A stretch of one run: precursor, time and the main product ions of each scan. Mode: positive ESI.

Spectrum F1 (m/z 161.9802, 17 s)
pic 156.9748 / 1.000; pic 133.0345 / 0.065; pic 138.9639 / 0.061; pic 157.9754 / 0.050; pic 98.0601 / 0.045; pic 102.0550 / 0.042

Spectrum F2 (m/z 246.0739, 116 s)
pic 86.0965 / 1.000; pic 246.0741 / 0.374; pic 87.1000 / 0.120; pic 186.1493 / 0.091; pic 76.9607 / 0.046

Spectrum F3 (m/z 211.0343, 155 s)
pic 211.0344 / 1.000; pic 193.1220 / 0.090; pic 69.0702 / 0.072; pic 70.0653 / 0.065; pic 97.0651 / 0.062

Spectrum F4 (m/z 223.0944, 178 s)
pic 223.0943 / 1.000; pic 176.9816 / 0.125; pic 139.0758 / 0.110; pic 135.1171 / 0.088; pic 199.9969 / 0.084; pic 81.0700 / 0.063; pic 206.1198 / 0.062

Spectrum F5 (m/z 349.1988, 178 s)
pic 349.1993 / 1.000; pic 331.1877 / 0.120; pic 202.1095 / 0.075; pic 84.0804 / 0.075; pic 181.0846 / 0.063; pic 78.0140 / 0.060; pic 209.2194 / 0.058; pic 60.8932 / 0.053

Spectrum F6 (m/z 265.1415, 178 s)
pic 265.1420 / 1.000; pic 107.0492 / 0.223; pic 133.0649 / 0.115; pic 182.0492 / 0.115; pic 247.1317 / 0.076; pic 248.0951 / 0.071

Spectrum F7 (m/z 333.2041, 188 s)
pic 333.2043 / 1.000; pic 84.0810 / 0.063; pic 50.9332 / 0.053

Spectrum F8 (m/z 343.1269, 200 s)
pic 325.1158 / 1.000; pic 281.1266 / 0.360; pic 298.1777 / 0.141

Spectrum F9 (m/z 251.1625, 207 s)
pic 251.1619 / 1.000; pic 193.0837 / 0.129; pic 81.0701 / 0.095; pic 135.1166 / 0.068; pic 84.0811 / 0.065; pic 205.1034 / 0.059; pic 69.0703 / 0.057; pic 67.0550 / 0.049

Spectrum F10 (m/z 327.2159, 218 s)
pic 291.1960 / 1.000; pic 327.2143 / 0.536; pic 273.1852 / 0.384; pic 109.0648 / 0.269; pic 219.1380 / 0.253; pic 99.0806 / 0.238; pic 81.0701 / 0.216; pic 107.0493 / 0.192; pic 109.1013 / 0.167; pic 119.0856 / 0.146; pic 121.0648 / 0.146; pic 57.0340 / 0.143; pic 67.0546 / 0.142; pic 123.0803 / 0.135

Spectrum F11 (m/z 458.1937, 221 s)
pic 458.1940 / 1.000; pic 275.0576 / 0.229; pic 257.0474 / 0.059; pic 123.0420 / 0.045; pic 423.1227 / 0.040; pic 146.1073 / 0.033; pic 237.0896 / 0.030; pic 154.9043 / 0.029; pic 109.8992 / 0.029; pic 239.0368 / 0.028; pic 121.9556 / 0.026; pic 130.0862 / 0.025; pic 123.0018 / 0.025; pic 127.8509 / 0.025

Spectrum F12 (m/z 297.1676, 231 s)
pic 297.1676 / 1.000; pic 251.1067 / 0.130; pic 107.0490 / 0.129; pic 95.0857 / 0.083; pic 83.0858 / 0.081; pic 126.0913 / 0.080; pic 147.8764 / 0.064; pic 119.0840 / 0.062; pic 66.9314 / 0.060; pic 70.9941 / 0.057; pic 77.1120 / 0.054

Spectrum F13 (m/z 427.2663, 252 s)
pic 427.2650 / 1.000; pic 209.0772 / 0.115; pic 123.0412 / 0.084; pic 118.0860 / 0.066; pic 228.1600 / 0.059; pic 151.1028 / 0.056; pic 131.0865 / 0.054; pic 133.0719 / 0.053; pic 91.0798 / 0.050; pic 117.0702 / 0.050

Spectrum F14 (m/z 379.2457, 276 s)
pic 379.2469 / 1.000; pic 375.8809 / 0.061; pic 93.0703 / 0.058; pic 203.8564 / 0.050

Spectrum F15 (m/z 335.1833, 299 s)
pic 335.1833 / 1.000; pic 201.2090 / 0.035; pic 142.1233 / 0.032; pic 88.0269 / 0.030

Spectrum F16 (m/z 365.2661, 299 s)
pic 365.2671 / 1.000; pic 347.2559 / 0.017; pic 126.0528 / 0.014; pic 170.7924 / 0.011

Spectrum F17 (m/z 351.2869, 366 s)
pic 351.2867 / 1.000; pic 123.0416 / 0.134; pic 293.1362 / 0.125; pic 179.0674 / 0.098; pic 112.0038 / 0.051

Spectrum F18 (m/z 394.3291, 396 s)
pic 394.3302 / 1.000; pic 270.5071 / 0.083; pic 155.7623 / 0.079; pic 168.6618 / 0.073; pic 222.0638 / 0.072; pic 144.0406 / 0.069; pic 144.2224 / 0.061; pic 86.1974 / 0.060; pic 75.4104 / 0.055

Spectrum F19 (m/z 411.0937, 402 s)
pic 411.0942 / 1.000; pic 149.0968 / 0.121; pic 123.0426 / 0.048; pic 64.9019 / 0.043; pic 182.9591 / 0.042; pic 54.0095 / 0.041; pic 101.8725 / 0.038

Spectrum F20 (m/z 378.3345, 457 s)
pic 378.3345 / 1.000; pic 103.1533 / 0.062; pic 75.5069 / 0.060; pic 85.6211 / 0.053; pic 153.2822 / 0.052; pic 73.1511 / 0.051; pic 133.5509 / 0.051; pic 61.5996 / 0.049; pic 274.7985 / 0.047; pic 84.4447 / 0.046; pic 55.7965 / 0.046; pic 71.0510 / 0.044; pic 54.2840 / 0.039; pic 54.5349 / 0.038

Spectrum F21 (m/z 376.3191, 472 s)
pic 376.3191 / 1.000; pic 121.0648 / 0.231; pic 138.0910 / 0.105; pic 81.0702 / 0.077; pic 242.0022 / 0.073; pic 75.9475 / 0.061

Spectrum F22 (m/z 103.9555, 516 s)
pic 62.9295 / 1.000; pic 58.0656 / 0.170; pic 60.0812 / 0.043

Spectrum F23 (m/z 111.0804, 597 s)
pic 111.0806 / 1.000; pic 93.0700 / 0.198; pic 55.0547 / 0.153; pic 70.0656 / 0.089; pic 104.0291 / 0.067; pic 69.0451 / 0.064; pic 75.9916 / 0.057; pic 60.0168 / 0.056; pic 77.0221 / 0.053

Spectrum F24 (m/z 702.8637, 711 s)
pic 226.9516 / 1.000; pic 158.9642 / 0.550; pic 90.9767 / 0.493; pic 362.9251 / 0.145

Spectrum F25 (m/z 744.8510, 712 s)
pic 200.9524 / 1.000; pic 64.9778 / 0.585; pic 336.9273 / 0.296; pic 90.9768 / 0.095; pic 404.9099 / 0.055; pic 650.3110 / 0.054; pic 191.0253 / 0.046; pic 61.9311 / 0.042

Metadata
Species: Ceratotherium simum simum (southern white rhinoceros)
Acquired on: Q Exactive
Latitude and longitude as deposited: 32.88 N, 117.23 W
Health: healthy
Extract: methanol-water (1:1)
Sex: female
Setting: zoo
Material: feces
Method: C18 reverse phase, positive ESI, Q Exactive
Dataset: SD Zoo - Rhino fecal samples 2019
MassIVE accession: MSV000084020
